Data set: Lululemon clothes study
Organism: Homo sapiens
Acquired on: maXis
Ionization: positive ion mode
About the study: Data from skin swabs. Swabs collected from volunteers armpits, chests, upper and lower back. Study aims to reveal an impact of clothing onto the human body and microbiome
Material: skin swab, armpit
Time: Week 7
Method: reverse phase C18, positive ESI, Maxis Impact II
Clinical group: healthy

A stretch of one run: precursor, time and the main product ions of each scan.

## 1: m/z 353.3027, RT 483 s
82.0716 25
87.0262 124
107.0877 73
127.1065 76
144.1038 95
155.1293 98
241.1565 54
255.0958 51
290.1898 63
293.1283 70
307.2673 95
312.2900 70
313.8616 51
325.0447 57
331.3098 73
332.3269 63
339.3192 70
339.7375 44
345.1178 67
353.3044 999

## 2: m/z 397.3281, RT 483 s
109.1002 133
139.9836 112
144.0990 144
156.9802 186
179.1398 175
188.1557 170
193.0301 170
195.0719 186
211.2048 74
219.2122 85
296.2906 202
346.8254 96
352.3921 117
352.7960 117
363.2030 197
364.3919 101
375.1717 159
379.3220 96
382.4118 112
383.3236 101
395.3095 159
397.3313 999

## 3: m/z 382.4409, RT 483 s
102.0760 197
125.0983 210
137.0631 171
155.1393 171
225.0742 131
233.2254 118
239.2368 125
244.1159 223
302.0637 151
346.3471 138
352.3734 191
359.2779 138
364.3425 243
377.8922 223
382.4391 999

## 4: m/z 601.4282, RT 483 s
98.0620 60
133.0892 67
149.0633 58
189.0582 48
212.1203 62
228.2583 72
239.0890 55
244.1034 55
247.0463 51
266.2847 74
344.2822 60
395.3157 55
420.8014 51
457.2078 53
459.3308 62
481.2511 67
494.7877 60
496.4458 72
541.3966 72
553.6144 53
582.5138 62
583.5107 88
598.3997 60
598.4825 48
599.1014 53
599.4415 58
599.4551 99
601.4285 999

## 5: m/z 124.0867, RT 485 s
123.0896 257
124.0859 999

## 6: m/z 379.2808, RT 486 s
175.0423 113
214.1900 113
220.1386 73
240.8778 87
269.9428 47
307.2736 102
320.0761 95
320.8747 66
325.2128 58
359.2394 73
370.8018 73
377.2490 87
379.2826 999

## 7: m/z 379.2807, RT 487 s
117.9635 31
134.1015 40
174.9973 49
177.8620 29
184.8912 56
210.9552 11
310.9916 58
311.1356 22
322.7891 34
333.9104 34
334.3072 58
336.2873 36
379.2799 999

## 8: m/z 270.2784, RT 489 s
83.0502 186
153.1582 120
195.1879 253
219.2320 93
223.0284 146
227.2596 127
252.2718 140
262.0435 220
270.2800 999

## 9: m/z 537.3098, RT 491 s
113.1325 51
157.0823 30
205.7556 64
226.9900 32
249.0617 59
268.9001 45
289.2402 42
307.1131 44
317.1649 44
365.3498 70
382.3332 61
388.3260 40
490.7110 30
496.2186 34
523.4067 42
530.8502 55
534.4408 57
535.3517 83
535.4024 78
535.6006 53
537.3130 999

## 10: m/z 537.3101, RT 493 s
101.0924 54
173.1454 37
209.0453 26
232.8816 54
235.2031 77
243.2017 74
251.1383 85
264.8921 74
271.1878 68
326.2698 60
329.6599 40
331.8475 23
343.0192 85
344.7401 85
424.3912 57
457.3137 62
461.2914 51
517.4239 48
528.8886 37
534.3987 26
534.4586 54
535.4020 65
535.4744 68
537.3091 999

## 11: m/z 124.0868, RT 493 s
123.0905 187
124.0291 86
124.0871 999
124.1134 187

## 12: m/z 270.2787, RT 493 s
223.0410 132
270.2811 999

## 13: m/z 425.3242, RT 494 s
125.0592 60
135.1209 53
159.1157 47
160.1347 87
164.1285 60
173.1402 50
184.1236 71
184.8756 74
187.0291 50
189.0116 60
206.2017 55
219.1738 63
219.2151 47
231.1709 53
243.2081 63
295.2391 58
297.9795 50
326.2917 68
341.2844 47
354.7924 47
382.1897 55
385.1542 63
400.2446 63
401.2333 58
408.3668 68
423.3231 121
423.3705 97
425.3251 999

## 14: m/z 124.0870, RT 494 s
123.0862 146
123.9626 160
124.0425 146
124.0872 999

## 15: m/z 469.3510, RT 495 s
110.0612 805
119.0848 472
143.1086 805
199.1426 971
225.0592 749
284.8227 999
372.3456 610
377.1259 583
384.7713 333
385.2754 388
434.7804 305
455.4506 666
466.3746 777
466.5237 638
467.2820 638
467.3499 472
467.4299 722

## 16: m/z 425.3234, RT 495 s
95.0813 51
109.1020 73
110.1028 69
123.1168 60
137.1359 69
160.9975 78
162.1340 49
163.1474 78
166.1268 49
173.1006 73
173.1923 67
175.1450 71
199.1478 58
229.2035 40
287.2385 49
288.9048 62
313.2613 51
316.2715 71
322.3210 40
342.7975 42
353.3115 73
378.2204 71
394.0566 58
406.3667 44
421.9449 49
423.2058 51
423.3432 42
425.3229 999

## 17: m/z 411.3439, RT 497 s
149.1603 23
217.1909 51
233.0517 29
236.9318 46
256.0664 38
352.4140 42
363.8213 36
366.4111 69
367.4083 36
368.2065 50
378.4133 95
387.2123 36
388.2201 44
395.0499 34
396.3334 36
396.3800 57
396.4208 231
407.1985 23
409.6939 23
411.3465 999

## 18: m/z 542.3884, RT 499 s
81.0306 436
101.0980 96
115.0779 96
115.1120 898
115.1364 83
117.0915 465
118.0934 79
173.1030 83
173.1540 999
175.1354 352
176.1613 76
185.1343 116
214.1548 221
231.1640 79
231.1909 152
232.1957 113
233.1762 263
234.1732 115
241.2021 76
249.2003 91
291.2206 209
292.2221 91
307.2483 86
369.2581 128
371.2480 113
429.2799 116
430.2868 86
445.2920 81

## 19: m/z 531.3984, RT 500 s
97.0602 209
97.1000 250
115.0785 203
115.1111 959
116.1164 250
117.0919 999
118.0942 203
137.0973 209
157.1229 175
173.1537 790
192.1032 182
193.1452 175
225.1745 175
231.1485 223
233.1359 155
233.1723 250
233.1758 560
260.0321 189
291.2111 412
334.1827 209
347.2463 169
349.2643 209
408.3067 196
412.3043 162
488.7875 169
511.3781 182
529.3442 175
529.4267 236

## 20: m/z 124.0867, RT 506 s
83.0611 151
124.0870 999

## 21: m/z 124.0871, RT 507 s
123.0901 723
124.0367 517
124.0892 999
124.1108 190

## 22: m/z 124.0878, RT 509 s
83.0482 210
124.0857 999

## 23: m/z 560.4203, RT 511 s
97.0644 75
115.0809 61
115.1110 242
116.1558 79
117.0698 79
117.0910 999
118.0946 75
159.1378 61
160.1418 61
173.1209 61
173.1517 531
175.1323 363
176.1416 82
177.1403 63
231.1946 79
233.1737 263
234.1799 77
251.1945 65
292.2244 84
308.2269 72
308.3283 58
349.2594 109
367.2740 68
379.3284 65
393.3133 58
407.3049 58
557.4415 207
558.4410 140

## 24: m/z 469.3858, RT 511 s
100.0755 26
137.1303 20
163.1472 33
185.0456 37
196.1072 23
209.1916 23
215.1409 19
223.2516 23
262.8567 18
309.3362 12
315.3228 12
333.2994 16
450.4099 12
451.4417 18
457.2402 21
463.7401 13
464.5038 15
464.9288 12
466.3813 16
467.3336 16
467.3986 13
467.5321 21
469.3862 999

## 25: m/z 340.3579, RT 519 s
225.0584 162
285.2737 162
323.0002 60
340.3555 999

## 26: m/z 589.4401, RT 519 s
87.0463 175
99.0812 195
101.1012 214
115.0766 162
115.1128 208
116.1129 188
117.0924 636
118.0933 240
159.1328 195
173.1191 227
173.1479 227
175.1326 999
176.1980 169
231.2004 214
232.1900 201
233.1723 188
234.1713 344
284.8299 175
291.2248 182
292.2278 214
349.2340 182
365.2121 169
412.3617 195
414.7552 214
425.3394 162
587.3129 175
587.5447 389
589.4421 272

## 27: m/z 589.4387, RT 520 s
87.0778 208
101.0680 221
115.0758 298
115.1128 818
117.0904 954
118.0926 409
119.0952 182
131.1064 195
133.0863 195
162.0246 208
173.1522 999
174.1523 415
175.1328 350
191.1385 221
231.1941 214
232.1823 208
233.1731 571
234.1791 227
291.2154 357
292.2163 182
349.2481 182
425.3192 298
453.2540 221
483.3727 337
523.4005 246
562.6779 188
587.5514 246
589.4331 214

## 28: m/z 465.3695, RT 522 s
183.8043 96
199.1701 184
222.8561 131
228.1402 272
247.8694 53
274.1864 193
299.2036 131
325.2555 131
329.1676 202
352.7798 88
352.8060 175
369.2766 202
449.3709 166
462.2575 228
463.3800 280
465.3672 999

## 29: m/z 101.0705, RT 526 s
101.0703 999

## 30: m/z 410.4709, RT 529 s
197.1269 74
200.9338 56
242.2925 71
243.9445 65
260.8689 49
267.2113 68
353.2558 59
355.8056 43
358.7756 90
392.3551 65
396.4247 40
403.0020 37
408.3897 71
410.4737 999
